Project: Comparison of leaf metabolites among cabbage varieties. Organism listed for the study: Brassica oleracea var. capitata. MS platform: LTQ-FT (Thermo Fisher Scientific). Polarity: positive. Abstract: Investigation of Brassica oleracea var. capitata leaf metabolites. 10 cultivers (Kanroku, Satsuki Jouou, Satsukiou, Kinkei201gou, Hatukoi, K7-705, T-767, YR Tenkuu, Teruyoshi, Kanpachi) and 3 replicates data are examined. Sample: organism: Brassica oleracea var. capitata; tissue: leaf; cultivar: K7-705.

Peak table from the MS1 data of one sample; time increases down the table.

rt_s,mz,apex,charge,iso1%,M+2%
1089,207.159,7.5e3,-,-,-
1091,378.026,5.2e4,-,-,-
1091,378.039,4.2e4,-,-,-
1091,376.042,3.6e4,-,-,-
1091,811.918,2.7e4,-,-,-
1092,266.232,5.1e4,-,-,-
1092,811.402,3.2e4,-,-,-
1092,1118.763,8.4e3,-,-,-
1094,949.261,3.0e4,-,-,-
1094,224.185,1.8e4,-,-,-
1094,811.900,1.0e4,-,-,-
1098,339.104,3.3e4,-,-,-
1098,339.100,1.9e4,-,-,-
1098,308.000,1.5e4,-,-,-
1098,324.207,1.4e4,-,-,-
1098,812.420,8.9e3,-,-,-
1102,198.185,1.6e4,-,-,-
1104,356.105,2.2e4,-,-,-
1104,406.164,2.1e4,-,-,-
1104,372.126,1.4e4,-,-,-
1104,495.113,7.4e3,-,-,-
1104,223.620,7.2e3,-,-,-
1106,826.139,2.1e4,-,-,-
1108,355.099,4.8e4,-,-,-
1108,266.233,4.1e4,-,-,-
1108,381.035,2.5e4,-,-,-
1108,355.109,8.2e3,-,-,-
1108,372.119,6.8e3,-,-,-
1110,355.094,2.9e4,-,-,-
1110,876.259,2.9e4,-,-,-
1110,249.206,2.0e4,-,-,-
1110,726.223,1.9e4,-,-,-
1112,406.164,1.7e4,-,-,-
1112,987.461,9.2e3,-,-,-
1113,199.029,1.1e4,-,-,-
1116,387.128,2.2e4,-,-,-
1118,513.131,2.0e4,-,-,-
1118,541.279,1.0e4,-,-,-
1118,324.206,9.9e3,-,-,-
1120,316.212,3.9e4,-,-,-
